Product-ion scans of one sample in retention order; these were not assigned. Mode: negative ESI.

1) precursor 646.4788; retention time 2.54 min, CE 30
134.0734 7
255.2345 4
467.4087 4
504.1815 4
532.1674 100
533.1618 11
534.1652 25
564.1783 4
564.2031 6
566.1724 8
566.2019 4
576.1526 6
608.1865 46
610.1889 19

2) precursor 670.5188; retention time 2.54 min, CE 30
59.0143 6
61.9889 9
211.1726 4
241.0783 6
255.2421 7
467.4079 100
532.1617 8
533.1658 11
534.1505 6
534.1718 18
534.1951 6
535.3062 23
608.1887 6
610.1783 16
610.2026 4
670.5208 6

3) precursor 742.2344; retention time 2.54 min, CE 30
134.0480 100
531.1685 40
535.2123 5
607.1701 22
607.1936 30
607.2320 5
690.5152 5
692.4154 3
692.4839 4

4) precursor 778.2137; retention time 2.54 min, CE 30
607.1733 5
607.1927 3
643.1592 100
643.2033 3

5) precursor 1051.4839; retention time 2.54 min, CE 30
92.9280 48
673.3235 10
929.5440 11
970.5307 9
991.4865 42
1015.5068 100
1015.5832 24

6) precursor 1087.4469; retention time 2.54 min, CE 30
128.8925 94
130.8887 44
479.2643 16
1015.5092 100
1027.4664 35
1049.4392 36

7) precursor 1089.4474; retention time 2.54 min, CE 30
128.8912 12
130.8898 21
132.8815 1
132.8929 3
481.2679 4
1015.4886 16
1017.4937 12
1029.4827 2
1089.4558 100

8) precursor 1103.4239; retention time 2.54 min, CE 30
134.0488 4
144.8693 100
146.8677 30
170.0261 4
967.5143 25
967.5275 10
968.4982 66
968.5364 33
995.5343 15
1067.4291 11
1067.4591 16

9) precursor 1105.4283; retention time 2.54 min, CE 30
134.0406 3
144.8677 27
146.8646 100
172.0173 8
970.5467 41
1009.4523 19
1033.4713 5
1045.5106 24
1069.4382 24
1105.4208 10

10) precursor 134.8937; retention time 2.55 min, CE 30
65.0167 27
66.0186 10
68.0295 3
80.0275 6
81.0312 5
92.0261 19
93.0278 37
99.9294 26
107.0339 14
107.0406 11
108.0401 100
134.8967 17

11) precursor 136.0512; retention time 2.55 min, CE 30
100.9327 100

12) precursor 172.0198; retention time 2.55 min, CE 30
92.0252 4
107.0359 21
134.0475 100

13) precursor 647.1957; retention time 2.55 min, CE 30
504.1926 4
505.1712 9
531.1741 9
532.1617 8
533.1682 100
533.2275 6
534.1707 4
535.1534 5
535.1799 7
537.2075 4
565.2028 12
607.1896 10
609.1812 63
611.1953 16
611.2546 4
643.1633 11
645.1118 5
647.2040 10

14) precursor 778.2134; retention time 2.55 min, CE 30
531.1688 6
607.1834 12
643.1531 100

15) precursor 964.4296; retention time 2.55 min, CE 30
397.1357 65
802.5558 23
931.5303 100
964.4369 51

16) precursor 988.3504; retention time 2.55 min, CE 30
964.4678 100

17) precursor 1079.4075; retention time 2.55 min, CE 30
144.8693 40
146.8652 97
148.8629 5
1019.4978 35
1043.4597 100

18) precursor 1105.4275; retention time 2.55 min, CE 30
144.8680 48
146.8656 100
148.8637 6
171.0238 6
172.0118 4
970.5159 25
970.5451 18
1067.4314 26
1069.4690 21
1087.5146 16

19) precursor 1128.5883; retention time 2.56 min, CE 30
134.0465 7
170.0239 15
993.5341 100

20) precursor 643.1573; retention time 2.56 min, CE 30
531.1693 100
563.1936 10
607.1878 61
643.1633 78

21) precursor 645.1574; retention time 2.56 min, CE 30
505.1829 2
531.1680 60
533.1708 50
535.2048 3
563.1973 4
565.1985 5
607.1868 36
609.1848 33
645.1618 100

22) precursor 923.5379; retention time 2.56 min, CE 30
531.1705 77
645.1497 81
788.5449 45
887.5306 29
887.5863 100
887.6063 19

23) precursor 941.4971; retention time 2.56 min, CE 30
655.3298 1
905.5271 1
938.4792 1
941.5089 100

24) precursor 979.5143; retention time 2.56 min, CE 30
379.1151 1
941.4936 3
941.5578 1
943.5443 2
979.5269 100

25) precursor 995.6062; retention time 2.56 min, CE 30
995.5438 100

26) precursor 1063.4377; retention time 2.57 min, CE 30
995.5433 100

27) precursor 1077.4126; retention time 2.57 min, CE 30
144.8685 100
146.8687 17
1005.4799 20
1017.4630 20
1017.5372 30
1041.4655 25

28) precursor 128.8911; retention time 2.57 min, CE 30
128.8890 100
128.9001 13

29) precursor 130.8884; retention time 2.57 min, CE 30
130.8893 100

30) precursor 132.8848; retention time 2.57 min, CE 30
66.0098 100

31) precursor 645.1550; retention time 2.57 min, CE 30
505.1757 3
531.1678 56
532.1688 2
533.1667 52
563.1948 5
565.1921 3
607.1846 42
609.1804 39
645.1604 100

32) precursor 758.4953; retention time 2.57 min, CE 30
293.1818 1
311.1780 4
531.1627 1
533.1541 1
607.1914 2
609.1843 1
645.1541 4
645.1955 3
708.4821 2
758.5017 100

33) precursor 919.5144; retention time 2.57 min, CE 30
379.1237 1
397.1255 1
625.3507 1
883.5417 3
919.5186 100

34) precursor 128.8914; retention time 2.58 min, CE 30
128.8922 100

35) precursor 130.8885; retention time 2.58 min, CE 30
130.8890 100

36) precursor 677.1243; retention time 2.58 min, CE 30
529.1509 2
537.1331 10
537.1526 2
565.0993 3
565.1258 46
565.1623 11
569.1514 3
569.1747 5
617.2132 11
639.1436 9
639.1816 16
641.1399 63
677.1215 100

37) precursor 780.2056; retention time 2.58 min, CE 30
134.0458 5
531.1673 5
533.1669 5
607.1774 3
609.1843 7
644.1639 6
645.1605 100

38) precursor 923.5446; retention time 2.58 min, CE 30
633.3463 1
887.5345 1
887.5809 2
923.5457 100

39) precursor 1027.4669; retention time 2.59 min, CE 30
94.9254 12
397.1248 3
673.3596 4
929.5148 3
965.5045 100
967.5118 4
989.4700 9
989.4982 4
991.4745 10
991.5335 10

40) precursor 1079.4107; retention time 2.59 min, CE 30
134.0505 4
144.8709 12
146.8682 100
785.2620 9
944.5428 10
991.4612 10
1041.4158 4
1043.4124 9
1043.4501 24
1079.4021 4

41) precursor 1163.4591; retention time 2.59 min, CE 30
555.2864 95
1163.4727 100

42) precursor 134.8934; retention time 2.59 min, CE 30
65.0146 8
66.0183 3
92.0292 6
93.0290 47
99.9275 41
107.0379 18
108.0384 100
134.8966 14

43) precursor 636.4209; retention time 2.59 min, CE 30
171.0984 6
189.1109 1
199.1333 42
201.1553 4
217.1414 10
418.2534 6
418.2806 4
436.2874 21
464.3099 2
598.1874 18
618.4271 7
636.4229 100

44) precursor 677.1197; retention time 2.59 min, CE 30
501.1599 2
537.1234 7
565.1313 37
569.1537 3
583.1320 4
597.1594 3
597.1993 2
636.4236 2
641.1458 57
677.1282 100

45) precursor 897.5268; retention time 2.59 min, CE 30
633.3544 4
861.5240 3
861.5549 4
861.5837 2
897.5364 100

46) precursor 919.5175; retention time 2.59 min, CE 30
655.3319 1
883.5303 1
883.5708 1
919.5263 100

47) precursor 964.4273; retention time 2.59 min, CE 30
655.3614 5
673.3615 5
943.5259 100
964.4290 4

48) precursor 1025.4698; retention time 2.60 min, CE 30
967.5237 100

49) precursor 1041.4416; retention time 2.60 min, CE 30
108.9025 29
128.8897 36
130.8896 100
132.8849 9
134.8820 9
967.4670 49
971.5415 37
1025.5497 51
1041.4397 13

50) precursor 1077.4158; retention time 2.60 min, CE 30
144.8707 100
146.8588 4
170.0171 6
783.2263 8
1041.4673 27

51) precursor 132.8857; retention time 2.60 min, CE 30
97.9329 95
132.8835 100

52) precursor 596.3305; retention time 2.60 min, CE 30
218.1031 7
236.1142 5
283.2440 18
327.2303 100
501.2815 5
546.3422 62

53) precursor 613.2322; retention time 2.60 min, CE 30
356.9891 17
555.2860 100
577.2594 10
613.2281 24

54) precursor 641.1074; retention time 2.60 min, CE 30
133.0620 100

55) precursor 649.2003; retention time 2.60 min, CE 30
356.9890 11
535.1783 7
611.2059 4
613.2323 100

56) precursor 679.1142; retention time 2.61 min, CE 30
409.3185 3
410.3151 6
529.1381 2
541.1376 2
565.1228 3
565.1455 7
567.1258 20
583.1591 7
597.1428 2
599.1571 2
599.1718 3
613.2174 4
613.2469 3
629.4179 12
641.0981 2
641.1433 15
641.1704 2
643.1341 31
643.1918 8
679.1124 100

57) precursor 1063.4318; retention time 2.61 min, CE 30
128.8922 25
129.8834 14
130.8872 100
1027.3975 38
1027.4988 10

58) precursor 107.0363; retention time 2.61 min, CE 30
65.0177 100

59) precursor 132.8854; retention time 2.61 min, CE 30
66.0127 100
97.9265 24

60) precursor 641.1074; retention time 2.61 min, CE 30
141.0537 41
591.3973 100
613.1757 51

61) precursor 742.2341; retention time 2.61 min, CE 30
134.0477 100
503.1615 6
531.1629 54
607.1778 44
607.2169 6
650.4644 4

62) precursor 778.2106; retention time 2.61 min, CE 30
607.1829 10
643.1654 100

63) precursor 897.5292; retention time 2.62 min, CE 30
379.1158 2
607.3276 2
633.3517 1
643.1652 1
845.5616 1
861.5852 2
897.5380 100

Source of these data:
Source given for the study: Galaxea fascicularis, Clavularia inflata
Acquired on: ABI Sciex 6600 TripleTOF
Study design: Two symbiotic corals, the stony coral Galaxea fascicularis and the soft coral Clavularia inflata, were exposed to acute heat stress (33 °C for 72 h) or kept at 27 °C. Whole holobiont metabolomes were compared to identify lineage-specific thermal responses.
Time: 72 h
Treatment: heat stress (33 °C)
Material: whole coral holobiont
Method: HILIC, negative mode
Study: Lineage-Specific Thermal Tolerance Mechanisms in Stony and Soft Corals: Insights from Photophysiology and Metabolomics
